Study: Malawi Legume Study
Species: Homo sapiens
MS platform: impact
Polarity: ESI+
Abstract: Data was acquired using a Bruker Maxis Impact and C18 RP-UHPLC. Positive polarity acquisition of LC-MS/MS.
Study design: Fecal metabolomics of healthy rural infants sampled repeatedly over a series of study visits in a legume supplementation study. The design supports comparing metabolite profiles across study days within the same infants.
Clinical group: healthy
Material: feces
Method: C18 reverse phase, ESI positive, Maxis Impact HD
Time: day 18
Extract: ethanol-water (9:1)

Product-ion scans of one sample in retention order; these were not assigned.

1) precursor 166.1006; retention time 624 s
large [above 50% of base peak] | 124.0875 166.0982
small [below 10%] | 84.0443 125.0659 125.0868 148.0811

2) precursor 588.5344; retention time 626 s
large [above 50% of base peak] | 588.5299
medium [10-50%] | 115.0773 158.9625 195.9682 226.9494 233.0263 263.9597 310.3103 337.1103 436.9482 454.0597 459.5159 494.8948 499.9950
small [below 10%] | 81.0300 235.1590 253.1456 264.2655 321.1840 368.9509 497.8926 522.9433

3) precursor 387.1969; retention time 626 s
large [above 50% of base peak] | 387.1986
medium [10-50%] | 168.0385 341.1998 385.2564 385.3089
small [below 10%] | 80.9501 124.0500 138.0622 148.0096 148.9353 148.9862 154.9835 189.9591 190.0173 191.0119 198.0818 250.9831 255.1182 285.0519 319.1659 321.1159 385.1860

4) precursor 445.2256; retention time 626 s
large [above 50% of base peak] | 443.3375
medium [10-50%] | 158.9637 195.9718 213.9870 226.9467 263.9621 331.9461 389.1698 399.2394 443.2411 443.2941
small [below 10%] | 177.1623 197.0829 208.9573 275.1513 332.9055 345.7486 353.2384 377.1307 424.0542 443.1472 443.5423

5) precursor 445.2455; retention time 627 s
large [above 50% of base peak] | 443.3278
medium [10-50%] | 83.0467 150.1128 226.9520 241.9740 249.1626 263.9662 272.1506 307.1115 312.1362 331.9455 348.9824 379.1126 389.1755 399.2293 399.8983 399.9387 400.2335 410.2446 443.2122 443.2694 443.5020

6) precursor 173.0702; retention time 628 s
large [above 50% of base peak] | 130.0645
medium [10-50%] | 87.9775 112.1144 117.0573 131.0799

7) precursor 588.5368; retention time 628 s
large [above 50% of base peak] | 588.5422
medium [10-50%] | 263.9565
small [below 10%] | 87.9779 90.9742 101.0697 182.0227 226.9501 235.1296 245.9383 255.0066 283.2791 321.9278 339.1224 381.1783 449.2246 455.1957 494.8913 503.6063 523.0638 523.3391 532.2336 585.4492

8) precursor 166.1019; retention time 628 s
large [above 50% of base peak] | 124.0873 166.0979
small [below 10%] | 83.0622 84.0426 125.0834 148.0863 149.0846

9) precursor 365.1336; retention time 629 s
large [above 50% of base peak] | 365.1376
medium [10-50%] | 90.9766 158.9639 226.9537
small [below 10%] | 91.1075 109.0749 125.0351 133.9508 140.9657 158.9199 162.9981 170.0349 181.0873 191.0143 227.9588 235.0487 253.9262 295.1220 302.0541 361.1640 363.1851 363.2443

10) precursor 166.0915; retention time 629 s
large [above 50% of base peak] | 124.0868
small [below 10%] | 83.0617 125.0754

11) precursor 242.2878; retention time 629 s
large [above 50% of base peak] | 242.2854
medium [10-50%] | 90.9768 107.9650 195.9731
small [below 10%] | 158.9587 172.9780 173.9859 175.1243 187.2278 195.1246 200.1217 202.1146 205.1923 206.0972 211.1023 213.9800 226.1399

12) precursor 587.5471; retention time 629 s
large [above 50% of base peak] | 587.5475
medium [10-50%] | 195.9717 235.9672 368.9575
small [below 10%] | 119.0235 136.0672 157.0046 161.0161 223.0031 233.0228 233.0896 234.0199 238.9918 264.2720 294.9969 299.0113 321.9201 426.9233 453.2048 472.9462 475.9279 518.9886

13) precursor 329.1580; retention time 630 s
large [above 50% of base peak] | 329.1578
medium [10-50%] | 90.9763 158.9624 207.1239 263.9601
small [below 10%] | 107.0122 123.0424 124.0871 137.0409 148.0602 165.1118 169.0418 174.1075 191.0226 195.9696 235.0059 261.0737 283.1201 287.0787 325.1872 327.1445 327.2410

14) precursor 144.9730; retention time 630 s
large [above 50% of base peak] | 121.9668
medium [10-50%] | 131.9619
small [below 10%] | 123.9657

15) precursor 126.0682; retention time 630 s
large [above 50% of base peak] | 126.0693
medium [10-50%] | 124.0878
small [below 10%] | 82.0665 84.0547 85.0314 107.0581
